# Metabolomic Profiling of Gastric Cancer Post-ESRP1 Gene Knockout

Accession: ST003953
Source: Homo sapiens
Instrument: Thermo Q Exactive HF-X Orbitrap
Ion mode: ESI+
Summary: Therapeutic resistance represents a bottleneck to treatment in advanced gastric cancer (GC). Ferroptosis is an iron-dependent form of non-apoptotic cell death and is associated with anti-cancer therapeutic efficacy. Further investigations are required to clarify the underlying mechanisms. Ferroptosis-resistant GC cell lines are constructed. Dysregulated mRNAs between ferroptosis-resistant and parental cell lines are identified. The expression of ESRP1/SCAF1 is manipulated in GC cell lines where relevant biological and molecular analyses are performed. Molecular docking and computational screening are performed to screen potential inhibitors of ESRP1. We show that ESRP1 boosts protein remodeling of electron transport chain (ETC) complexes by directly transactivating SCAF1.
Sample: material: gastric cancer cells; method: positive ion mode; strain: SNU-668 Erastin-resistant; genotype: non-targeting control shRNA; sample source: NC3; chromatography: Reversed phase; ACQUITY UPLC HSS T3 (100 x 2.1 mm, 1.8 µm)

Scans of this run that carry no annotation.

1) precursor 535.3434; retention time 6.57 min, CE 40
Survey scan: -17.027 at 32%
{"mz": [55.0548, 69.0701, 81.0699, 83.0855, 86.0963, 97.9759, 104.1063, 184.0727, 254.2465, 256.2619, 263.8439, 282.2794, 299.0613, 535.3441], "intensity": [12, 11, 13, 10, 12, 10, 28, 22, 16, 25, 10, 15, 26, 999]}

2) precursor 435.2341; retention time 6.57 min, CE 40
{"mz": [154.1208, 171.1477, 188.1837, 213.0964, 303.0053, 303.0805, 435.2303], "intensity": [28, 24, 7, 14, 11, 24, 999]}

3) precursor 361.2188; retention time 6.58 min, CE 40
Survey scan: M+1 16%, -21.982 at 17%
{"mz": [129.0179, 361.2185], "intensity": [6, 999]}

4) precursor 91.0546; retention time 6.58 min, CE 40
{"mz": [63.0233, 65.0391, 66.0426, 91.0545], "intensity": [7, 176, 9, 999]}

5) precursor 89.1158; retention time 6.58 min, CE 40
{"mz": [72.0448, 72.0810, 89.1160], "intensity": [999, 91, 824]}

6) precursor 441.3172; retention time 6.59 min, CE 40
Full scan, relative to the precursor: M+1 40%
{"mz": [71.0607, 96.0558, 177.0879, 179.1035, 180.1066, 181.0855, 191.1040, 193.1192, 194.1214, 195.1350, 209.1502, 251.1604, 325.2340, 441.3185], "intensity": [29, 94, 64, 517, 35, 40, 52, 999, 71, 58, 137, 47, 137, 234]}

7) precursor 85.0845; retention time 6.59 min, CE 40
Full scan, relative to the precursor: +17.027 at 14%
{"mz": [57.0705, 69.0339, 69.0702], "intensity": [453, 762, 999]}

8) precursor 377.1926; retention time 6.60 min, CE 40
{"mz": [57.0703, 102.1274, 250.7348, 252.0978, 303.0295, 359.2896, 377.1902], "intensity": [30, 15, 11, 12, 34, 21, 999]}

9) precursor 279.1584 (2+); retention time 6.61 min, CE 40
{"mz": [55.0548, 57.0704, 67.0547, 69.0703, 81.0702, 83.0859, 95.0857, 97.1014, 109.1012, 121.1011, 123.1167, 149.0231, 245.2257, 263.2361], "intensity": [353, 190, 374, 541, 648, 437, 687, 298, 448, 191, 227, 293, 610, 999]}

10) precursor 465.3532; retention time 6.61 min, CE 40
{"mz": [84.0814, 100.1243, 114.8920, 293.3069, 294.3157, 303.0814, 312.3292, 337.2390, 465.3514], "intensity": [38, 22, 23, 25, 78, 26, 50, 27, 999]}

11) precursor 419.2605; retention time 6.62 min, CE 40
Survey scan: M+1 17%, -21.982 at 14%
{"mz": [418.9960, 419.2605], "intensity": [6, 999]}

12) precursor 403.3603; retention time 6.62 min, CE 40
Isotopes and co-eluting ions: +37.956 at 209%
{"mz": [57.0340, 57.0703, 85.0287, 86.0319, 105.0701, 112.8962, 121.0649, 129.0176, 139.0038, 147.1212, 185.0818, 303.0807, 341.2704, 403.3617], "intensity": [29, 26, 999, 29, 36, 27, 22, 76, 30, 21, 36, 23, 39, 527]}

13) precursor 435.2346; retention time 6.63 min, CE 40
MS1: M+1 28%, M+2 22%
{"mz": [67.0534, 119.0850, 154.1213, 171.1477, 209.1365, 212.2446, 303.0259, 303.1046, 311.9639, 435.2299], "intensity": [7, 9, 33, 18, 9, 27, 21, 15, 8, 999]}

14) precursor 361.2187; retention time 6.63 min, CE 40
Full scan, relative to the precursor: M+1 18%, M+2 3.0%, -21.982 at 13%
{"mz": [361.2184, 361.3885, 361.4306], "intensity": [999, 5, 7]}

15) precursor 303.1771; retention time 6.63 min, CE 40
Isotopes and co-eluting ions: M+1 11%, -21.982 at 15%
{"mz": [58.0654, 88.0760, 91.0544, 212.2363, 303.1769], "intensity": [8, 6, 27, 10, 999]}

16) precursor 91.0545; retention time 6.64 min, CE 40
{"mz": [65.0390, 66.0419, 91.0545], "intensity": [184, 8, 999]}

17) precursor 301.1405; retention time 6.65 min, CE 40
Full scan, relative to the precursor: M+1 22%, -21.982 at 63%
{"mz": [57.0701, 62.0600, 70.0653, 71.0854, 88.0750, 98.9180, 106.0859, 282.2766, 284.2926, 301.1401], "intensity": [22, 19, 26, 12, 39, 16, 27, 24, 15, 999]}

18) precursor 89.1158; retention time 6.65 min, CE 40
{"mz": [72.0448, 72.0811, 89.1160], "intensity": [999, 126, 918]}

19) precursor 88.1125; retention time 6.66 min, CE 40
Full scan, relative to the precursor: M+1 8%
{"mz": [55.0548, 60.0451, 70.0657, 72.0449, 88.1124], "intensity": [11, 5, 23, 47, 999]}

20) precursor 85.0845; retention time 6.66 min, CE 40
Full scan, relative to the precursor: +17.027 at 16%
{"mz": [58.0655, 69.0335, 69.0699, 79.9279, 80.1109], "intensity": [601, 543, 999, 558, 490]}

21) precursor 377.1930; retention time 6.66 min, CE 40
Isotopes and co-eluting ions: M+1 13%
{"mz": [57.0702, 102.1266, 302.1882, 303.0348, 303.1065, 337.1832, 350.2833, 359.2829, 377.1911], "intensity": [19, 10, 13, 23, 8, 14, 10, 11, 999]}

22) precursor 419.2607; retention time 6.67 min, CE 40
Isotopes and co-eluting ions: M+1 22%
{"mz": [418.9918, 419.2608, 419.4716], "intensity": [5, 999, 6]}

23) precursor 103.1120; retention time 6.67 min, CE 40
{"mz": [58.0659, 59.0693, 60.0813, 61.0846, 74.0962, 75.1002, 95.0495], "intensity": [54, 28, 998, 999, 30, 52, 37]}

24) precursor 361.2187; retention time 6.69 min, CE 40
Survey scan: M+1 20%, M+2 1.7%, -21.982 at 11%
{"mz": [361.2186, 361.3883, 361.4310], "intensity": [999, 5, 6]}

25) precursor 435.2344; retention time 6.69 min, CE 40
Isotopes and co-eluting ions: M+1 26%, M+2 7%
{"mz": [112.8944, 114.0904, 119.0827, 149.0229, 154.1223, 159.0405, 209.1337, 393.2885, 394.2991, 435.2314], "intensity": [9, 8, 6, 7, 9, 5, 7, 7, 12, 999]}

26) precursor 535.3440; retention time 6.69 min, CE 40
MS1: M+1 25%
{"mz": [73.0470, 97.0241, 104.1069, 112.8952, 256.2637, 281.0541, 299.0623, 303.0268, 303.0954, 477.3064, 535.3438], "intensity": [11, 5, 8, 13, 8, 6, 23, 11, 8, 12, 999]}

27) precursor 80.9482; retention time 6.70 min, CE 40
{"mz": [53.0028, 53.0392, 54.0427, 65.0390, 66.0468, 79.0546, 80.9482], "intensity": [34, 269, 23, 38, 32, 999, 487]}

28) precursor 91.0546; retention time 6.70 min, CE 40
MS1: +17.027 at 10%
{"mz": [65.0391, 70.0584, 91.0545], "intensity": [182, 11, 999]}

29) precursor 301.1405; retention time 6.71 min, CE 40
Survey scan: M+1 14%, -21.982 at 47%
{"mz": [57.0703, 70.0650, 88.0756, 96.9211, 98.9186, 106.0863, 171.0032, 205.9429, 212.8703, 282.2801, 284.2929, 301.1405], "intensity": [28, 29, 35, 14, 26, 23, 18, 13, 34, 27, 26, 999]}

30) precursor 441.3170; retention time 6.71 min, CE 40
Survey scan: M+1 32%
{"mz": [71.0607, 96.0559, 152.0933, 177.0879, 179.1035, 180.1065, 191.1026, 193.1192, 194.1217, 195.1354, 209.1505, 251.1611, 325.2342, 441.3179], "intensity": [32, 99, 23, 67, 541, 37, 51, 999, 74, 55, 150, 50, 143, 270]}
